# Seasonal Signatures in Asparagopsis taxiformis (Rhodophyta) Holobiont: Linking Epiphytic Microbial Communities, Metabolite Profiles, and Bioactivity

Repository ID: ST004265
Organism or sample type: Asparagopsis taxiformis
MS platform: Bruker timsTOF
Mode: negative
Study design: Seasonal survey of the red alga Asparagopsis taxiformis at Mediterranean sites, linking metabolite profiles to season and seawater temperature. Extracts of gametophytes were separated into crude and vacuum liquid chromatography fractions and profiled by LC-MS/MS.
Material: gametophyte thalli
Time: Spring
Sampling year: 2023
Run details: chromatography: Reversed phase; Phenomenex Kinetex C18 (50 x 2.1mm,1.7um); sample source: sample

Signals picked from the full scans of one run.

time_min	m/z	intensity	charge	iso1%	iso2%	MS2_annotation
10.93	484.3069	4.4e4	1	30	-
10.93	239.0784	2.8e4	-	-	-
10.93	445.3336	8.5e3	1	30	-
10.93	411.3487	6.5e3	1	38	-
10.96	462.3600	3.1e5	1	31	5
10.96	165.0413	6.8e3	-	-	-
10.99	160.8434	8.7e3	-	-	-
10.99	372.6736	7.8e3	-	-	-
11.01	473.3861	2.3e5	1	37	-
11.01	534.4099	5.7e4	-	-	-
11.01	547.4231	7.4e3	1	43	16
11.01	663.4893	7.2e3	1	51	-
11.04	519.3917	3.7e5	1	39	12
11.04	617.4836	8.0e4	1	51	21
11.04	449.2954	5.0e4	1	37	-
11.04	305.1982	4.0e4	1	27	9
11.04	579.3588	3.2e4	1	45	20
11.04	461.3644	2.0e4	-	-	-
11.04	380.7150	1.5e4	-	-	-
11.04	523.3657	8.3e3	-	-	-
11.04	715.6104	7.8e3	-	-	-
11.04	552.3658	7.6e3	-	-	-
11.04	452.0186	7.5e3	-	-	-
11.04	476.3877	7.2e3	1	24	-
11.07	687.5799	1.3e5	1	53	22
11.07	493.3907	9.2e4	1	34	7
11.07	479.3751	5.0e4	1	32	-
11.07	821.5434	4.4e4	1	51	15
11.07	835.5588	3.5e4	1	50	16
11.07	811.5142	1.3e4	1	55	50
11.07	720.2967	9.0e3	-	-	-
11.07	902.5183	8.9e3	-	-	-
11.07	682.3348	7.8e3	1	38	-
11.07	691.3977	7.7e3	-	-	-
11.10	648.3131	3.2e4	1	32	6
11.10	668.3195	2.5e4	1	34	-
11.10	662.3285	1.8e4	1	33	-
11.10	709.4084	1.1e4	1	47	-
11.10	831.6767	9.3e3	1	69	32
11.13	311.2964	4.9e5	1	22	-
11.13	216.8335	2.5e4	-	-	-
11.13	214.8355	1.3e4	-	-	-
11.13	218.8315	1.2e4	-	-	-
11.13	262.8391	9.7e3	-	-	-
11.16	525.2362	1.4e4	-	-	-
11.16	711.4228	1.0e4	1	42	-
11.19	337.3122	2.5e5	1	24	3
11.21	434.3097	2.9e4	1	26	-
11.21	680.6211	8.8e3	1	53	26
11.21	827.5901	7.6e3	-	-	-
11.24	693.4136	1.1e4	1	50	-
11.24	364.3230	7.1e3	-	-	-
11.24	459.3490	7.0e3	-	-	-
11.26	726.6262	8.4e3	1	47	30
11.28	481.3333	1.4e5	1	34	-
11.28	473.2967	4.6e4	1	29	61
11.28	485.3233	2.4e4	1	29	-
11.28	497.3412	2.1e4	1	32	36
11.28	716.5990	9.1e3	1	50	43
11.31	460.3443	1.5e5	1	31	-	C28H46NO4-
11.31	519.3260	2.5e4	1	37	37
11.31	529.3542	1.0e4	1	40	-	C32H49O6-
11.31	382.1762	8.9e3	1	37	109
11.34	483.3488	2.0e5	1	34	7
11.34	185.0613	6.1e4	1	14	-
11.39	282.2811	6.5e4	1	21	-
11.39	672.2752	1.2e4	1	31	-
11.44	686.3099	3.1e5	1	29	5
11.44	700.3255	1.0e5	1	33	7
11.44	676.2805	1.8e4	1	30	34
11.44	516.2891	1.0e4	1	34	-
11.44	640.3041	6.8e3	1	26	-
11.49	430.1619	1.8e5	1	22	2
11.49	491.3754	7.9e3	1	33	-
11.49	505.3907	6.5e3	1	36	-
11.49	445.3694	6.3e3	1	28	-
11.51	497.3411	8.5e4	1	31	33
11.51	483.3256	6.0e4	1	29	32
11.51	437.3200	1.1e4	1	28	29
11.51	473.2966	8.5e3	1	30	65
11.54	461.3643	2.9e4	-	-	-
11.60	695.4291	1.3e4	1	48	14
11.62	456.1777	6.2e3	1	24	-
11.67	236.9168	3.5e4	-	-	-
11.69	238.9128	1.8e4	-	-	-
12.11	824.7271	8.3e3	1	14	-
12.11	718.7634	6.2e3	-	-	-
12.16	206.9505	1.6e4	-	-	-
12.18	400.8693	4.6e4	-	-	-
12.18	294.9047	2.6e4	-	-	-
12.18	228.9326	2.4e4	-	-	-
12.18	347.8877	1.5e4	-	-	-
12.18	579.8133	6.7e3	1	40	-
12.18	416.8431	6.2e3	-	-	-
12.20	612.7990	1.4e4	-	-	-
12.20	312.9153	1.2e4	-	-	-
12.22	188.9398	3.8e4	-	-	-
12.22	440.8615	1.8e4	-	-	-
12.23	144.9758	2.2e4	-	-	-
12.23	367.8838	1.4e4	-	-	-
12.23	506.8336	1.2e4	-	-	-
12.23	194.9064	1.1e4	-	-	-
12.25	334.8973	3.5e4	-	-	-
12.25	100.9859	1.7e4	-	-	-
13.72	239.0783	3.2e4	1	16	7
13.72	261.0605	8.0e3	-	-	-
13.72	221.0676	6.3e3	-	-	-
13.76	293.1766	6.4e4	1	21	-	C17H25O4-
13.76	236.1060	1.9e4	1	18	-
13.76	221.1550	1.1e4	-	-	-
13.76	220.1474	8.2e3	-	-	-
13.80	122.9679	1.0e4	-	-	-
13.90	277.1850	8.4e3	-	-	-
13.94	235.1222	1.5e4	1	14	-
13.94	221.1550	9.3e3	-	-	-
13.97	291.2010	6.1e3	-	-	-
14.42	329.2892	1.9e4	-	-	-
14.42	473.3861	1.2e4	1	38	-
14.44	305.1983	1.9e4	1	26	10
14.44	389.3102	1.0e4	-	-	-
14.44	365.1652	8.5e3	-	-	-
14.47	443.2431	8.3e3	1	29	-
14.49	407.2663	2.4e4	1	33	12
14.52	325.3120	1.6e4	1	25	-
14.54	509.3631	6.1e3	1	42	49
14.65	205.1604	4.2e4	1	14	-
14.75	227.2023	1.9e4	1	16	-
